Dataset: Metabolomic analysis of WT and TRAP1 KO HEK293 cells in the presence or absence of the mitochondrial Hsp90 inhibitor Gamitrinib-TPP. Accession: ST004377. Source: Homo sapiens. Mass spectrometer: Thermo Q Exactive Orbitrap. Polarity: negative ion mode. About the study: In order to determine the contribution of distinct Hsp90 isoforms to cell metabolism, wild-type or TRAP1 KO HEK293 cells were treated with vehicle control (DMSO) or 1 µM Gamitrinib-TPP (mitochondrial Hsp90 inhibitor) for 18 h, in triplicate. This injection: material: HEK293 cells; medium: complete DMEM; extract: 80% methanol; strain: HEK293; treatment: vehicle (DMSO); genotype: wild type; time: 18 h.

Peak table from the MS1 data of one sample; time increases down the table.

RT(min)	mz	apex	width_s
15.50	111.031	3.0e4	49
15.50	356.910	2.8e4	66
15.50	486.856	2.7e4	36
15.52	154.062	4.5e4	151
15.52	200.955	3.9e4	248
15.52	410.879	2.8e4	9
15.52	95.980	2.7e4	32
15.54	166.054	3.6e4	138
15.54	221.060	3.5e4	72
15.54	141.023	3.1e4	20
15.54	480.829	3.0e4	70
15.56	146.046	3.4e5	142
15.56	154.966	1.4e5	25
15.56	276.950	3.5e4	85
15.56	326.061	3.1e4	13
15.56	190.018	2.7e4	32
15.58	286.068	1.4e5	14
15.58	380.935	5.3e4	88
15.58	278.932	5.0e4	84
15.58	334.928	3.5e4	242
15.61	288.909	2.8e4	14
15.61	161.036	2.8e4	76
15.63	402.056	7.5e4	14
15.63	320.914	4.5e4	92
15.63	154.975	3.6e4	51
15.63	173.046	2.8e4	83
15.67	306.077	3.1e5	144
15.67	254.929	4.5e4	42
15.67	232.903	3.6e4	60
15.67	339.200	3.1e4	66
15.69	230.530	4.9e4	14
15.69	155.009	3.3e4	34
15.69	119.039	2.8e4	8
15.72	78.959	2.9e5	11
15.72	216.981	8.6e4	24
15.72	132.954	3.4e4	145
15.72	186.934	2.8e4	50
15.74	386.034	5.6e4	17
15.74	504.867	3.9e4	29
15.74	236.918	2.7e4	22
15.76	270.935	1.5e5	55
15.76	390.869	1.2e5	50
15.76	174.939	3.3e4	50
15.76	138.980	2.7e4	54
15.78	236.911	7.7e4	53
15.78	320.461	3.7e4	24
15.78	238.981	2.9e4	105
15.80	543.967	1.0e5	21
15.83	348.912	3.5e5	49
15.83	253.924	2.3e5	55
15.83	426.890	1.4e5	46
15.83	272.472	5.7e4	20
15.83	565.952	3.8e4	24
15.83	110.940	3.4e4	54
15.83	141.012	3.3e4	13
15.83	158.989	3.3e4	263
15.83	625.962	3.2e4	22
15.83	391.868	2.9e4	25
15.85	301.484	3.2e5	22
15.85	78.959	2.7e5	12
15.85	408.879	1.6e5	46
15.85	254.921	1.4e5	55
15.85	313.891	1.0e5	49
15.85	147.020	9.1e4	347
15.85	294.881	7.0e4	49
15.85	314.888	6.9e4	46
15.85	302.482	4.9e4	21
15.85	338.887	3.2e4	43
15.87	271.473	4.2e5	21
15.87	442.018	1.8e5	22
15.87	603.977	1.1e5	24
15.87	372.857	4.6e4	51
15.87	162.956	4.4e4	45
15.87	139.938	3.0e4	38
15.89	95.976	1.4e5	122
15.89	235.913	1.1e5	49
15.89	96.988	3.2e4	263
15.89	119.039	3.0e4	8
15.91	137.941	1.8e5	51
15.91	474.844	3.2e4	33
15.94	350.909	3.6e4	49
15.94	404.131	3.0e4	11
15.94	174.939	2.7e4	17
15.96	318.493	5.2e4	17
15.96	260.910	4.3e4	62
15.96	100.986	3.9e4	314
15.96	275.872	3.1e4	21
15.96	342.979	3.0e4	75
15.96	427.889	2.9e4	42
15.98	240.516	1.6e5	16
15.98	279.505	9.3e4	14
15.98	270.499	3.7e4	9
15.98	202.943	3.1e4	40
15.98	318.848	3.0e4	32
16.00	239.872	4.5e4	33
16.02	78.959	2.2e5	56
16.02	274.873	1.6e5	29
16.02	238.870	7.6e4	32
16.02	208.535	3.2e4	12
16.02	414.888	3.2e4	22
